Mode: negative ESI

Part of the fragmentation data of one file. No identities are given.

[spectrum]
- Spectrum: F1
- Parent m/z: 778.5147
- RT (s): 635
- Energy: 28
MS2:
61.9874(0.164)
89.0235(0.041)
96.9591(0.255)
732.5637(0.064)
776.5195(0.103)
778.5159(1.000)

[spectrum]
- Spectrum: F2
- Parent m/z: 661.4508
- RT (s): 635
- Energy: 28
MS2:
96.9591(0.401)
364.2530(0.345)
365.2562(0.069)
379.1949(0.208)
380.1982(0.036)
392.2488(0.029)
642.4775(0.048)
644.4571(0.357)
645.4606(0.083)
661.4505(1.000)

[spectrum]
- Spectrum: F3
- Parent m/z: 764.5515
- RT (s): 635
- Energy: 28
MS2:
59.0129(0.027)
84.9533(0.036)
89.0235(0.043)
96.9590(0.057)
479.2651(0.029)
480.2781(0.434)
481.2815(0.177)
482.2797(0.046)
716.5682(0.035)
717.5703(0.041)
762.5320(0.385)
764.5500(1.000)

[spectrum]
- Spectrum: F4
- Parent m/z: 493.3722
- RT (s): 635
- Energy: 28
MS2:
54.8206(0.044)
405.2861(0.024)
406.2895(0.033)
493.3727(1.000)

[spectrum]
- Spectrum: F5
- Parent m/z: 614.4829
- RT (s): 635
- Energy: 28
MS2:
79.9564(0.064)
80.9642(1.000)
532.5106(0.071)
614.4827(0.534)

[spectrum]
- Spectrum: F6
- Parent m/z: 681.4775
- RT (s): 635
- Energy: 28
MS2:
96.9592(0.417)
395.1884(0.023)
397.2057(0.107)
398.2076(0.025)
679.4626(0.064)
681.4771(1.000)

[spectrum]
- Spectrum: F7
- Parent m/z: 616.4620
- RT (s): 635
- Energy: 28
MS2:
80.9643(0.079)
96.9592(1.000)
614.4833(0.077)

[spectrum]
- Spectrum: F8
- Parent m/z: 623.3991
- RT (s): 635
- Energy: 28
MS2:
79.9564(0.178)
80.9642(0.599)
96.9592(0.608)
98.9549(0.102)
367.1585(0.038)
621.4617(0.523)
623.3964(1.000)

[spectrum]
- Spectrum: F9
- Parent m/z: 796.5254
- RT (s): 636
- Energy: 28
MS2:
61.9874(0.076)
96.9591(0.207)
794.5091(0.037)
796.5255(1.000)

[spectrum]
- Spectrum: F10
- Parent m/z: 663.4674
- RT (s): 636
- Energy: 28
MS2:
96.9591(0.342)
379.1949(0.182)
380.1984(0.040)
663.4669(1.000)

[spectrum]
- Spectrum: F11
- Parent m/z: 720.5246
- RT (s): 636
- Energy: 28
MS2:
80.0555(0.018)
80.0608(0.050)
255.2330(0.019)
464.2841(0.399)
465.2877(0.108)
466.2860(0.019)
718.5052(0.018)
720.5248(1.000)

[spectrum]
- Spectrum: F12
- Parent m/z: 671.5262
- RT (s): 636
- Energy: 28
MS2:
61.9874(0.064)
297.2434(0.062)
299.2577(0.066)
371.2591(0.041)
389.2694(0.069)
669.5073(0.051)
671.5261(1.000)

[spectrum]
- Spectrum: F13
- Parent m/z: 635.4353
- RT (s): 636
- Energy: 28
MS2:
96.9591(0.555)
98.9550(0.023)
351.1637(0.125)
633.4966(0.124)
635.4350(1.000)

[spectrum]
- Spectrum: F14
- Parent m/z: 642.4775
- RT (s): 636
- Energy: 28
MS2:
350.2369(0.245)
351.2403(0.041)
364.2528(0.578)
378.2683(1.000)
392.2842(0.050)
642.4774(0.152)

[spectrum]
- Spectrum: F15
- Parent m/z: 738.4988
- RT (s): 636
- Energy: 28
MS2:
79.9563(0.018)
80.9642(0.057)
82.0578(0.052)
96.9591(0.028)
347.2260(0.052)
364.2530(0.396)
365.2562(0.061)
480.2809(0.024)
481.2923(0.019)
736.5233(0.076)
738.4990(1.000)

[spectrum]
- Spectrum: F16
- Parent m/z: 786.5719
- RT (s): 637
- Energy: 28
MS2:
96.9592(0.108)
364.2531(0.080)
478.2636(0.054)
502.2995(0.040)
503.3027(0.041)
504.3155(0.275)
505.3175(0.101)
784.5580(0.074)
786.5704(1.000)

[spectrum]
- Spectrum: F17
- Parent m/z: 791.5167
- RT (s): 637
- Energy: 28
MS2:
79.9564(0.060)
87.9487(0.045)
96.9592(0.417)
350.2373(0.071)
364.2538(0.077)
480.2786(0.057)
509.2572(0.150)
789.5458(0.097)
791.5079(1.000)

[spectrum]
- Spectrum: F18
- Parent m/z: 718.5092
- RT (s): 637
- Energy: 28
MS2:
80.0555(0.049)
80.0609(0.122)
464.2841(1.000)
718.5092(0.151)

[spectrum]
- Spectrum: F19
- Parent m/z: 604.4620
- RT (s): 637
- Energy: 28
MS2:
96.9591(0.395)
350.2370(0.035)
351.2395(0.017)
602.4459(0.025)
604.4620(1.000)

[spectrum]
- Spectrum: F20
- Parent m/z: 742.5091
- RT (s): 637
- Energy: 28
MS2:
89.0235(0.025)
462.2687(0.408)
464.2840(0.520)
465.2871(0.133)
696.5422(0.042)
742.5092(1.000)

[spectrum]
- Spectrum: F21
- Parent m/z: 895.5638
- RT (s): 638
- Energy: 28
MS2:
71.0128(0.174)
85.0285(0.057)
87.0078(0.061)
89.0235(0.094)
101.0234(0.224)
113.0236(0.116)
125.0234(0.131)
143.0342(0.142)
227.2012(0.984)
228.2051(0.129)
231.0504(0.056)
235.0822(0.079)
241.2170(1.000)
242.2204(0.150)
253.0926(0.111)
355.3223(0.080)
379.1245(0.427)
380.1270(0.050)
397.1350(0.231)
607.3339(0.343)
608.3353(0.106)
621.3497(0.316)
622.3514(0.091)
625.3430(0.096)
639.3580(0.088)
849.5592(0.211)
850.5603(0.086)

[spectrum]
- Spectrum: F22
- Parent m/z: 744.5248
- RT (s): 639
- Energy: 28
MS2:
462.2690(0.091)
464.2838(0.484)
465.2868(0.120)
700.5737(0.036)
744.5250(1.000)

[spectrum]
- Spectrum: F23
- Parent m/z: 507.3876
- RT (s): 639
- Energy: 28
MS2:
56.3748(0.020)
56.3779(0.046)
56.4894(0.014)
431.3893(0.014)
507.3877(1.000)

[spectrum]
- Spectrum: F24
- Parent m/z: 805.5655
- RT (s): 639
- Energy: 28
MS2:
79.9563(0.036)
96.9591(0.092)
350.2368(0.059)
364.2528(0.066)
365.2563(0.026)
505.2994(0.064)
506.3021(0.023)
521.2943(0.047)
522.3018(0.022)
803.5521(0.096)
805.5654(1.000)

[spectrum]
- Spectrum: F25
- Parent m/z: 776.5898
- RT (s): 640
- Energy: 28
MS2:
59.0129(0.562)
61.9874(0.653)
71.0129(0.448)
89.0235(0.873)
99.9248(0.198)
101.0234(0.475)
113.0235(0.270)
119.0341(0.319)
179.0553(0.102)
342.3010(0.150)
504.3547(0.205)
729.5745(0.082)
730.5842(1.000)
731.5874(0.419)
732.5891(0.090)

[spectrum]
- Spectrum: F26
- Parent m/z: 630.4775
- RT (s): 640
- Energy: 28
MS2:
364.2530(1.000)
365.2561(0.182)
630.4777(0.469)

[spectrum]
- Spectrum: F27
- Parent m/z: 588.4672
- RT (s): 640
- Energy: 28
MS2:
65.3833(0.023)
65.3872(0.044)
65.4987(0.015)
588.4670(1.000)

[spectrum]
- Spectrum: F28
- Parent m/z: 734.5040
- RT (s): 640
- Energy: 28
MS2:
59.0129(0.110)
71.0129(0.105)
89.0234(0.207)
101.0235(0.108)
113.0235(0.055)
116.9276(0.028)
119.0341(0.092)
179.0556(0.029)
478.2632(0.434)
479.2666(0.113)
480.2753(0.057)
524.5046(0.026)
686.5574(0.283)
687.5613(0.197)
688.5642(0.049)
734.5042(1.000)

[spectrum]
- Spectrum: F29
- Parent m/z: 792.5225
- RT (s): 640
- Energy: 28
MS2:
88.0617(0.035)
96.9591(0.052)
464.2841(0.761)
465.2872(0.202)
466.2855(0.032)
792.5244(1.000)

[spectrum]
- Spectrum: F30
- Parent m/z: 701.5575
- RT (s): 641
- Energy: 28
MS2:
364.2522(0.537)
632.4931(1.000)
633.4975(0.430)

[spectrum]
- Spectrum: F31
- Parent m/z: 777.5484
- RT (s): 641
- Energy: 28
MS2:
59.0129(0.096)
61.9874(1.000)
71.0129(0.073)
89.0234(0.161)
101.0234(0.088)
113.0234(0.046)
119.0341(0.056)
730.5841(0.175)
731.5869(0.084)

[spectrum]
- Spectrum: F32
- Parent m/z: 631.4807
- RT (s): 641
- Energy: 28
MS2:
364.2529(1.000)
365.2559(0.166)
378.2685(0.060)
406.2632(0.170)
631.4828(0.117)

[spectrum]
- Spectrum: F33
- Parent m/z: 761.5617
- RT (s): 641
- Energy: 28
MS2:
59.0129(0.470)
71.0129(0.324)
85.0285(0.076)
89.0235(0.685)
101.0235(0.356)
113.0235(0.203)
119.0341(0.291)
225.2221(0.091)
280.2637(0.054)
478.2636(0.066)
480.2793(0.313)
481.2805(0.078)
534.4897(0.157)
552.5005(0.110)
714.5533(1.000)
715.5563(0.487)
716.5629(0.169)

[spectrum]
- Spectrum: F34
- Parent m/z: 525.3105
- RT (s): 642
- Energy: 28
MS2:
461.2945(1.000)
462.2964(0.358)
463.2928(0.122)
479.3056(0.057)

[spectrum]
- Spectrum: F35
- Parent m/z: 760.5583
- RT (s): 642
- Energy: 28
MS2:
59.0129(0.443)
61.9874(0.134)
71.0129(0.303)
89.0234(0.623)
101.0234(0.285)
113.0235(0.160)
119.0341(0.190)
225.2218(0.077)
280.2647(0.079)
296.2591(0.047)
534.4894(0.122)
535.4933(0.049)
552.5012(0.048)
714.5528(1.000)
715.5558(0.471)
716.5587(0.092)

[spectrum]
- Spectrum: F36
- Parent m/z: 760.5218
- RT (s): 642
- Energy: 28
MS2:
59.0129(0.416)
61.9874(0.054)
71.0129(0.256)
89.0234(0.530)
101.0235(0.259)
113.0235(0.142)
119.0341(0.175)
225.2218(0.062)
280.2646(0.062)
478.2632(0.392)
479.2660(0.090)
534.4889(0.151)
535.4950(0.052)
552.4986(0.059)
714.5531(1.000)
715.5567(0.451)
716.5632(0.076)
760.5195(0.662)

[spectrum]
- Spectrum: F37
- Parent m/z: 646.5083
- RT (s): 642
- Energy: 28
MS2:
96.9592(0.433)
350.2368(0.045)
364.2530(0.125)
365.2557(0.054)
378.2687(0.118)
379.2720(0.063)
644.4943(0.154)
646.5086(1.000)

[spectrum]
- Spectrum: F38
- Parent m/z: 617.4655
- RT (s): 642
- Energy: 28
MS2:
80.9643(0.055)
96.9591(1.000)
617.4634(0.395)

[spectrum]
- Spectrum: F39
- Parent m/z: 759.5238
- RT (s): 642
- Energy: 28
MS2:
59.0129(0.061)
71.0129(0.043)
89.0235(0.084)
96.9591(0.233)
101.0234(0.047)
119.0341(0.033)
364.2528(0.373)
365.2556(0.054)
463.2887(0.037)
477.2679(0.203)
478.2713(0.055)
479.2817(0.055)
534.4874(0.029)
714.5532(0.172)
715.5560(0.046)
759.5258(1.000)

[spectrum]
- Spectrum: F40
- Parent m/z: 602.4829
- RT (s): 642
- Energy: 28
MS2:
66.9406(0.024)
66.9446(0.043)
67.0561(0.015)
80.9641(0.015)
347.2259(0.019)
602.4826(1.000)
